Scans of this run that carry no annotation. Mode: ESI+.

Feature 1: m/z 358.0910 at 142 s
m/z: 358.0932, 343.1343, 342.1535, 342.1310, 342.0955, 341.1241, 340.1224, 340.0886, 339.1296, 314.1375, 312.1211, 300.1235, 298.1070, 244.1019
Abund: 7418, 6560, 2242, 5928, 2982, 5529, 10000, 2628, 6953, 3458, 3040, 2630, 4371, 2529

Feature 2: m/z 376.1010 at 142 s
m/z: 362.0989, 360.1469, 360.1016, 359.1537, 359.1218, 358.1337, 357.1452, 357.1095, 334.1479, 334.1225, 333.1359, 331.1366, 318.1396, 316.1166
Abund: 2888, 10000, 3076, 4982, 2901, 8031, 7112, 3414, 3797, 2976, 3751, 3513, 4001, 3359

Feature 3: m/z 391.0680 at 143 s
m/z: 376.1287, 375.1881, 375.1587, 375.1253, 375.0959, 374.9995, 374.1582, 374.1260, 372.1391, 372.1119, 347.1232, 268.0964, 260.0750, 198.0897
Abund: 8777, 3539, 3350, 2857, 4184, 3046, 5701, 10000, 4978, 4292, 3235, 2882, 4523, 3035

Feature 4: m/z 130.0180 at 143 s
m/z: 128.0639, 117.0495, 116.0453, 115.0361, 106.0696, 105.0558, 104.0534, 104.0456, 78.0392, 77.0368
Abund: 2437, 4333, 3318, 2234, 4799, 10000, 4281, 3959, 3516, 5224

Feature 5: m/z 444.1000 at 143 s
m/z: 429.1561, 428.1425, 427.1339, 426.1411, 404.0356, 403.1057, 402.0158, 383.9873, 366.1318, 288.0860, 283.1301, 272.0795, 271.0729, 270.0750
Abund: 1085, 2532, 1109, 1769, 958, 915, 928, 875, 1008, 2552, 904, 767, 1531, 10000

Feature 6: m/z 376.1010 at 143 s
m/z: 361.1345, 360.1484, 360.1272, 360.1093, 359.1172, 358.1700, 358.1362, 358.1171, 357.1437, 357.1153, 344.1183, 343.1312, 330.1245, 294.9468
Abund: 3701, 4475, 2231, 2923, 3101, 5894, 10000, 6700, 4454, 3343, 3291, 2207, 2634, 2344

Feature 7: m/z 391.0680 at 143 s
m/z: 377.1052, 376.1457, 375.1615, 375.1261, 374.1525, 374.1209, 373.1393, 373.0951, 372.1404, 372.1199, 362.1611, 320.1125, 300.1082, 260.0782
Abund: 3233, 4486, 2388, 4793, 10000, 4059, 2669, 2548, 4623, 3227, 5587, 2920, 3641, 7809

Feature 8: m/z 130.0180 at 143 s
m/z: 128.0641, 128.0504, 117.0576, 106.0413, 105.0618, 104.0509, 103.0537, 102.0521, 102.0268, 79.0431
Abund: 2539, 5945, 5502, 2573, 3172, 10000, 4537, 4430, 3144, 3955

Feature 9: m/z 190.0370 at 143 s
m/z: 174.0540, 162.0913, 160.0771, 148.0759, 147.0421, 146.0604, 122.0593
Abund: 8070, 10000, 4717, 4209, 5656, 3987, 3851

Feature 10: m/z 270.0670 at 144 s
m/z: 256.0960, 255.1046, 255.0755, 254.0791, 253.0983, 243.0625, 242.0829, 230.1181, 230.0816, 228.0956, 199.0864, 197.0562, 187.9543, 163.0402
Abund: 6594, 4280, 7817, 8078, 4419, 4591, 4029, 3328, 4350, 7208, 4603, 3440, 10000, 3440

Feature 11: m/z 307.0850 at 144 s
m/z: 307.0895, 292.1235, 290.1353, 290.1023, 289.1198, 288.1196, 288.0922, 267.0784, 266.0895, 261.0904, 250.1069, 248.0919, 205.1066, 204.1020
Abund: 2728, 1364, 2728, 1673, 2647, 2447, 1485, 1308, 1476, 2435, 1419, 2034, 1411, 10000

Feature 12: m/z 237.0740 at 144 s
m/z: 237.0762, 221.0928, 220.0920, 219.0727, 218.0810, 197.0637, 196.0927, 195.0864, 193.0999, 191.0864, 190.0846, 177.1024, 176.0713, 138.0645
Abund: 3734, 1207, 849, 2871, 2835, 1007, 2397, 10000, 1169, 1395, 1562, 3525, 1311, 1380

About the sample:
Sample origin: Lecanicillium psalliotae
MS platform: Xevo TQ MS
Sample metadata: medium: coffee; strain: H35
Study: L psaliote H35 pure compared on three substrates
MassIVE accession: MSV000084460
